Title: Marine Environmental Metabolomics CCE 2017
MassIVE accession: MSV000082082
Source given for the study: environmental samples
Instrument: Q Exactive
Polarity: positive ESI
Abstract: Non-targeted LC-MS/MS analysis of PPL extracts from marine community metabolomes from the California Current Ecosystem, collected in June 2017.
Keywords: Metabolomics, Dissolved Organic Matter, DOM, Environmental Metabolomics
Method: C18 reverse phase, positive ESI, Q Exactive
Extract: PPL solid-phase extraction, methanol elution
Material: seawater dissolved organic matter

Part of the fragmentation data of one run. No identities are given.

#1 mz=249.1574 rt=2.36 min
strong, >25%: 249.1583; 231.1493
medium, 5-25%: 231.1129
weak, <5%: 203.1195; 214.1233; 231.0825; 172.0976; 231.0401; 217.0974; 205.1335; 188.1435; 204.1022; 139.0390; 186.1277; 175.1114

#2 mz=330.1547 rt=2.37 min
strong, >25%: 312.1436; 248.1281; 266.1386; 294.1333; 148.0605; 202.1227
medium, 5-25%: 200.0922; 276.1220; 119.0856; 220.1334; 230.1187; 84.0447; 152.0709; 147.0808; 130.0500; 203.1070; 107.0858; 93.0701; 312.1087; 112.0392; 95.0854; 294.0990

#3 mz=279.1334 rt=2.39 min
strong, >25%: 279.1346
medium, 5-25%: 261.1233; 261.0870
weak, <5%: 247.1081; 233.1282; 262.1067; 262.1433; 85.0285; 235.1453; 173.0961; 219.1133; 127.0390; 202.1231; 243.1138; 152.0708; 205.0984; 184.0973; 202.1076; 234.1125; 124.0758; 202.0881; 122.0601

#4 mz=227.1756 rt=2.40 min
strong, >25%: 227.1757
medium, 5-25%: 209.1651; 96.0808; 114.0915
weak, <5%: 113.1074; 79.0545; 115.0754; 97.0650

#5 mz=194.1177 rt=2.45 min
strong, >25%: 194.1180; 135.0441
medium, 5-25%: 162.0913
weak, <5%: 176.1069; 134.0601; 176.0702; 134.0962; 107.0493; 166.0861; 170.9733; 149.0599; 148.1121; 136.0761; 120.0807

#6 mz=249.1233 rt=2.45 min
strong, >25%: 249.1239; 231.1495
medium, 5-25%: 231.1130; 231.0829
weak, <5%: 203.1195; 214.1230; 217.0983; 188.1445; 203.0856; 231.0399; 232.0970

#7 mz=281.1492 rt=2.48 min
strong, >25%: 281.1501
medium, 5-25%: 263.1387; 245.1292; 263.1028
weak, <5%: 264.1228; 221.1300; 189.0907; 124.0759; 235.1439; 221.0925; 235.1090; 237.1241; 217.0855; 161.0963; 192.1019; 208.1336; 249.0884; 123.0802; 175.1122; 220.1333; 218.1180; 135.0809

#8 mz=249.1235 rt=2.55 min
strong, >25%: 249.1236
medium, 5-25%: 231.1139
weak, <5%: 231.1498; 127.0757; 217.0973; 203.1180; 231.0763; 232.0971; 189.1026; 189.0664; 139.0389; 161.0965; 204.1025; 131.0855; 136.0742; 143.0855; 233.9819; 181.0495; 203.0690; 175.1115; 175.0749; 221.1284

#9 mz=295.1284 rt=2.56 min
strong, >25%: 295.1291; 277.1180
medium, 5-25%: 86.0967; 263.1030; 249.1228; 263.1344; 277.1533; 231.1128; 278.1015; 206.1174; 250.1077; 192.1020
weak, <5%: 235.1082; 277.0821; 232.0974; 147.0808; 161.0961; 259.1029; 233.0929; 175.0750; 145.1016; 189.0906

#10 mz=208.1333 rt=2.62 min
strong, >25%: 208.1334; 149.0599
medium, 5-25%: 190.1226; 121.0651; 84.9598
weak, <5%: 190.0863; 162.0913; 143.9973; 162.1275; 180.1017

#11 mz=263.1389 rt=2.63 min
strong, >25%: 263.1396; 231.1131
medium, 5-25%: 245.1294
weak, <5%: 245.0932; 203.1192; 217.1366; 189.1027; 219.1494; 176.1070; 246.1124; 246.1497; 86.0968; 235.1452; 227.0819

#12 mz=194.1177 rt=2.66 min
strong, >25%: 194.1178; 135.0441
medium, 5-25%: 86.0966
weak, <5%: 162.0916; 176.1066; 144.1019; 136.0756; 84.0810; 107.0490; 161.1284; 166.0864; 176.0707; 170.9734; 162.0547; 158.1538; 149.0597; 137.0830; 152.0706; 134.0960

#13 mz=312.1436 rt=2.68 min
strong, >25%: 312.1462; 248.1281; 294.1339; 266.1386; 294.0977; 202.1229; 276.1232
medium, 5-25%: 230.1179; 220.1332; 152.0708; 266.1027; 248.0913; 95.0856; 203.1063; 123.0808; 112.0394; 295.1302; 276.0879; 198.0766; 126.0550; 190.1230; 200.0920

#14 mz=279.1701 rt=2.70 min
strong, >25%: 262.1438; 202.1228; 279.1722
medium, 5-25%: 230.1178; 261.1234; 163.0870; 174.1278; 247.1086; 174.0922; 234.1492
weak, <5%: 165.1131; 219.1137; 217.1233; 122.0715; 261.0864; 235.1443; 173.0960; 187.1119

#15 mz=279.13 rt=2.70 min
strong, >25%: 262.1438; 202.1228
medium, 5-25%: 230.1178; 261.1232; 174.0916; 174.1275; 163.0867; 247.1080; 234.1489
weak, <5%: 217.1206; 261.0868; 159.1171; 262.1102; 235.1444; 233.1289; 219.1129

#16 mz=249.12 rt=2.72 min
strong, >25%: 231.1132; 249.1237
medium, 5-25%: 161.0794; 203.1208; 216.0898; 232.0969
weak, <5%: 178.1062; 188.0936; 160.0760; 231.1505

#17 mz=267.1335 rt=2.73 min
strong, >25%: 267.1342
medium, 5-25%: 249.1245; 250.1072; 235.1075; 249.0870; 221.1308; 222.1130
weak, <5%: 124.0757; 120.0810; 119.0857; 235.1442; 207.1142; 161.0963; 231.1143; 207.0775; 137.0598; 105.0700; 107.0857; 175.0753; 249.1615; 206.1177; 109.0648

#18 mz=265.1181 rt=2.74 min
strong, >25%: 265.1189; 247.1079; 221.1289
medium, 5-25%: 229.0982; 247.1440; 188.0921; 248.0911; 234.0762; 248.1273; 219.1135; 233.0928
weak, <5%: 233.1278; 220.1331; 205.0980; 220.0969; 192.1019; 119.0857; 146.0816; 203.1181; 176.1071; 247.0719; 204.1019

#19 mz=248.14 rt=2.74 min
strong, >25%: 160.0759; 177.1023; 248.1389; 159.0917
medium, 5-25%: 219.1131; 201.1025; 230.1295; 198.0763; 231.1135; 110.0602
weak, <5%: 138.0549; 202.0865; 125.0596; 113.0596; 75.0444; 132.0808; 139.0394; 97.0647; 142.0864

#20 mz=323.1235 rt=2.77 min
strong, >25%: 291.0975; 323.1233; 305.1118
medium, 5-25%: 305.1490; 259.0710; 277.1170; 234.1135; 206.1191; 259.1008; 261.1230; 174.0557
weak, <5%: 263.1016; 124.0757; 287.0995; 260.0919; 189.0914; 232.0975; 306.0976; 145.1012; 213.0917; 263.1393; 188.1073

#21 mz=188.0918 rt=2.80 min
strong, >25%: 128.0707; 146.0813; 114.0551; 156.0657
medium, 5-25%: 86.0602; 96.0445; 188.0919; 142.0865; 82.0290
weak, <5%: 142.0500; 170.0817; 129.0545

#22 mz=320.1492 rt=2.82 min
strong, >25%: 320.1499; 230.1543
medium, 5-25%: 258.1488; 276.1600; 202.1225
weak, <5%: 240.1388; 302.1108; 202.1589; 302.1417; 96.0809; 302.1776; 303.1332; 230.1178

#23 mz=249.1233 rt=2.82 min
strong, >25%: 231.1132; 249.1238
medium, 5-25%: 203.1196; 216.0899
weak, <5%: 188.0940

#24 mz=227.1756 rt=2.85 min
strong, >25%: 100.1121; 227.1754; 209.1650
weak, <5%: 83.0857

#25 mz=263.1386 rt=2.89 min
strong, >25%: 263.1392
medium, 5-25%: 245.1290; 231.1129; 213.1025; 158.0967; 216.1029; 144.0811
weak, <5%: 174.0913; 185.1078; 245.0945; 203.0831; 245.0569; 198.0785; 121.0284; 244.9621; 231.0792; 111.0442; 230.1050; 184.0755; 132.0807; 171.0654; 217.0987

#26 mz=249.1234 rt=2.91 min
strong, >25%: 231.1131; 249.1238
medium, 5-25%: 216.0896
weak, <5%: 203.1201

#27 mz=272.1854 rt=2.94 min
strong, >25%: 272.1858; 254.1757
medium, 5-25%: 236.1655; 172.1332; 208.0972; 154.1230; 93.0700; 254.1023
weak, <5%: 255.1131; 254.1370; 226.1075; 194.0818; 212.0910; 98.0603; 107.0856; 140.1075; 152.0708; 212.1278; 210.1863; 240.1222; 198.1133; 109.0655

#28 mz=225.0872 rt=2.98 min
strong, >25%: 225.0875; 207.0769
medium, 5-25%: 161.0712; 179.0821; 163.0327; 180.0895
weak, <5%: 181.0761; 133.0761; 207.1140; 189.0665; 124.0759; 147.0555; 165.0911; 121.1014; 208.0974; 179.1068; 180.1027; 154.1592; 109.0648; 181.0976; 161.0963; 105.0701

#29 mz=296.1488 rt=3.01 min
strong, >25%: 296.1498
medium, 5-25%: 250.1438; 165.0913; 149.0965; 191.1068; 278.1026; 238.1074; 208.1331; 278.1419; 192.1020; 278.1744; 250.1066; 178.0864; 150.0775
weak, <5%: 232.0968; 105.0700; 133.0650; 223.1331; 132.0808; 251.1426; 120.0809; 279.1346

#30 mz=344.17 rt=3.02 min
strong, >25%: 326.1599; 280.1542; 202.1228; 262.1432; 308.1494
medium, 5-25%: 266.1386; 214.1070; 248.1292; 220.1330; 326.1233; 162.0762; 206.1182; 119.0858; 309.0971; 230.1180; 280.1195; 308.1148; 175.1120; 263.0918; 309.1329; 174.1284; 161.0961
